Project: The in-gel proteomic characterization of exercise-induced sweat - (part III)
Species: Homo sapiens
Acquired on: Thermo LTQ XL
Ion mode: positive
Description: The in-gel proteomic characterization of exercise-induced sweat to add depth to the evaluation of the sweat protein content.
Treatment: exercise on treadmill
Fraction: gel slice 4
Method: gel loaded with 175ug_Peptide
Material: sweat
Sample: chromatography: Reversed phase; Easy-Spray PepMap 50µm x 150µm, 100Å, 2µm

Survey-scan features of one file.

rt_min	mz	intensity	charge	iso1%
33.65	967.451	1.3e4	-	-
33.87	1020.538	3.9e4	1	48
33.87	1200.079	1.6e4	2	113
33.87	820.421	7.6e3	-	-
33.95	1042.520	1.4e4	1	55
33.95	389.183	7.4e3	-	-
34.14	1044.001	8.0e3	-	-
34.16	581.341	7.4e3	-	-
34.29	1252.541	1.6e4	1	49
34.29	464.251	1.0e4	-	-
34.39	948.553	4.3e4	1	43
34.61	478.266	2.1e4	-	-
34.61	414.012	1.1e4	-	-
34.74	1103.649	1.5e4	1	61
34.84	779.369	1.8e6	1	36
34.84	878.438	1.3e6	1	39
34.84	551.258	8.2e5	1	23
34.84	1106.058	5.8e5	2	110
34.84	403.231	5.2e5	1	14
34.84	437.215	5.1e5	1	18
34.84	663.383	4.6e5	1	30
34.84	409.220	4.2e5	1	17
34.84	991.522	4.0e5	1	41
34.84	664.342	3.5e5	-	-
34.84	1091.550	3.5e5	1	50
34.84	516.314	3.4e5	1	26
34.84	666.285	3.3e5	1	27
34.84	791.442	2.7e5	1	34
34.84	850.443	2.4e5	-	-
34.84	1220.593	2.3e5	1	65
34.84	480.220	2.2e5	1	15
34.84	920.485	1.6e5	-	-
34.84	1120.565	1.6e5	1	58
34.84	438.174	1.6e5	-	-
34.84	506.236	1.4e5	-	-
34.84	636.347	1.4e5	-	-
34.84	412.147	1.4e5	-	-
34.84	1117.048	1.2e5	2	125
34.84	375.203	1.2e5	-	-
34.84	386.204	9.5e4	-	-
